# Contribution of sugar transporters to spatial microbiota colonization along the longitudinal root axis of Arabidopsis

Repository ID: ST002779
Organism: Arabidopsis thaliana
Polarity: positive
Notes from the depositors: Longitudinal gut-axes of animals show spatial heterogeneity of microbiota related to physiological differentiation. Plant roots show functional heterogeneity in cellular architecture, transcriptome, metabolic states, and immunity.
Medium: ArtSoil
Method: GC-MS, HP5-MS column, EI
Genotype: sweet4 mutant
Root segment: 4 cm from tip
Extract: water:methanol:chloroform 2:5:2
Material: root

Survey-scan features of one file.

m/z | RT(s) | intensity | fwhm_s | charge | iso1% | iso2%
376.2 | 885 | 1.3e4 | 2 | 1 | 32 | 15
102.0 | 885 | 1.2e4 | 2 | - | - | -
174.1 | 888 | 1.9e4 | 2 | - | - | -
73.1 | 894 | 1.7e5 | 2 | 1 | 10 | -
103.1 | 894 | 5.4e4 | 2 | 1 | 10 | 10
204.1 | 894 | 1.8e4 | 2 | - | - | -
319.2 | 894 | 1.9e5 | 2 | 1 | 30 | 15
205.1 | 894 | 1.5e5 | 2 | 1 | 21 | 14
160.1 | 894 | 6.7e4 | 2 | 1 | 21 | 6
217.1 | 894 | 6.1e4 | 2 | - | - | -
157.0 | 894 | 2.9e4 | 2 | 1 | 17 | 11
129.1 | 894 | 2.7e4 | 2 | - | - | -
133.0 | 894 | 2.6e4 | 2 | - | - | -
117.0 | 894 | 2.2e4 | 3 | 1 | 15 | 14
229.1 | 894 | 2.0e4 | 2 | - | - | -
189.0 | 894 | 1.7e4 | 2 | - | - | -
218.1 | 897 | 2.9e4 | 2 | - | - | -
374.1 | 904 | 1.7e4 | 2 | 1 | 31 | 15
204.1 | 920 | 5.1e4 | 2 | 1 | 25 | 10
191.1 | 920 | 2.7e4 | 2 | 1 | 20 | 10
217.1 | 920 | 2.1e4 | 2 | 1 | 27 | 15
117.0 | 931 | 1.4e4 | 3 | - | - | -
286.2 | 932 | 1.5e4 | 2 | 1 | 26 | 9
103.0 | 933 | 1.5e4 | 3 | 1 | 12 | -
292.1 | 933 | 4.9e4 | 2 | 1 | 30 | 15
217.1 | 933 | 3.5e4 | 2 | 1 | 25 | 15
319.2 | 933 | 3.2e4 | 2 | 1 | 29 | 18
205.1 | 933 | 2.9e4 | 2 | 1 | 21 | -
305.1 | 933 | 2.2e4 | 2 | 1 | 34 | -
333.1 | 933 | 1.8e4 | 2 | 1 | 37 | 18
313.3 | 938 | 7.2e5 | 2 | 1 | 25 | 7
117.0 | 938 | 6.1e5 | 2 | 1 | 10 | 4
73.1 | 938 | 3.8e5 | 2 | 1 | 11 | -
132.0 | 938 | 3.2e5 | 2 | - | - | -
75.0 | 938 | 2.7e5 | 2 | 1 | 8 | -
129.0 | 938 | 2.4e5 | 2 | 1 | 14 | -
145.1 | 938 | 2.0e5 | 2 | 1 | 14 | -
131.0 | 938 | 9.8e4 | 2 | - | - | -
201.1 | 938 | 6.9e4 | 2 | 1 | 18 | 8
328.3 | 938 | 6.8e4 | 2 | 1 | 27 | 7
133.0 | 938 | 6.7e4 | 2 | - | - | -
69.1 | 938 | 4.9e4 | 2 | - | - | -
285.2 | 938 | 4.1e4 | 2 | 1 | 24 | 8
269.2 | 938 | 3.8e4 | 2 | 1 | 24 | 28
116.1 | 938 | 3.3e4 | 2 | - | - | -
83.1 | 938 | 3.1e4 | 2 | - | - | -
95.1 | 938 | 2.9e4 | 2 | - | - | -
97.1 | 938 | 2.8e4 | 2 | - | - | -
187.1 | 938 | 2.5e4 | 2 | - | - | -
81.1 | 938 | 2.4e4 | 2 | - | - | -
98.1 | 938 | 2.4e4 | 2 | - | - | -
159.1 | 938 | 2.4e4 | 2 | 1 | 15 | 8
185.1 | 938 | 2.3e4 | 2 | 1 | 18 | -
243.2 | 938 | 2.3e4 | 2 | 1 | 24 | 9
134.0 | 938 | 2.1e4 | 2 | - | - | -
143.1 | 938 | 2.1e4 | 2 | - | - | -
67.0 | 938 | 1.8e4 | 2 | - | - | -
72.1 | 938 | 1.6e4 | 2 | - | - | -
61.0 | 938 | 1.6e4 | 2 | 1 | 8 | 8
229.1 | 938 | 1.6e4 | 2 | 1 | 27 | 17
71.1 | 938 | 1.5e4 | 2 | - | - | -
171.1 | 938 | 1.5e4 | 2 | - | - | -
105.0 | 938 | 1.4e4 | 2 | - | - | -
257.2 | 938 | 1.4e4 | 2 | 1 | 29 | 11
84.1 | 938 | 1.4e4 | 2 | - | - | -
111.1 | 938 | 1.4e4 | 2 | - | - | -
189.1 | 956 | 1.4e4 | 3 | 1 | 22 | -
259.1 | 956 | 2.3e4 | 3 | 1 | 23 | -
159.0 | 960 | 5.6e4 | 2 | 1 | 16 | -
258.1 | 960 | 1.4e5 | 2 | 1 | 22 | 6
243.1 | 960 | 4.0e4 | 2 | 1 | 23 | 7
322.1 | 965 | 1.5e4 | 5 | - | - | -
319.2 | 965 | 2.1e4 | 4 | 1 | 32 | -
205.1 | 965 | 3.3e4 | 5 | - | - | -
103.0 | 966 | 3.1e4 | 5 | 1 | 12 | -
117.0 | 966 | 1.5e4 | 5 | - | - | -
73.1 | 966 | 1.3e5 | 8 | 1 | 10 | -
217.1 | 966 | 1.1e5 | 5 | - | - | -
218.1 | 966 | 3.1e4 | 5 | - | - | -
129.0 | 966 | 2.1e4 | 4 | - | - | -
133.0 | 966 | 1.2e4 | 8 | - | - | -
361.2 | 966 | 7.6e4 | 2 | 1 | 31 | 19
169.0 | 966 | 1.9e4 | 2 | 1 | 17 | -
191.1 | 966 | 1.6e4 | 3 | 1 | 20 | 13
271.1 | 966 | 1.5e4 | 2 | 1 | 29 | 26
243.1 | 966 | 1.4e4 | 2 | 1 | 27 | 30
204.1 | 966 | 4.8e4 | 3 | - | - | -
191.1 | 974 | 9.6e4 | 2 | 1 | 19 | 10
103.0 | 974 | 2.0e4 | 2 | 1 | 12 | -
305.1 | 974 | 1.9e5 | 2 | 1 | 29 | 16
217.1 | 974 | 1.9e5 | 2 | 1 | 20 | 10
73.1 | 974 | 1.3e5 | 2 | 1 | 9 | -
318.1 | 974 | 1.0e5 | 2 | - | - | -
319.1 | 974 | 4.4e4 | 2 | - | - | -
265.1 | 974 | 4.4e4 | 2 | 1 | 25 | 15
204.1 | 974 | 4.0e4 | 2 | - | - | -
133.0 | 974 | 2.3e4 | 2 | - | - | -
129.0 | 974 | 2.2e4 | 2 | - | - | -
320.1 | 974 | 2.0e4 | 2 | - | - | -
432.2 | 974 | 1.9e4 | 2 | - | - | -
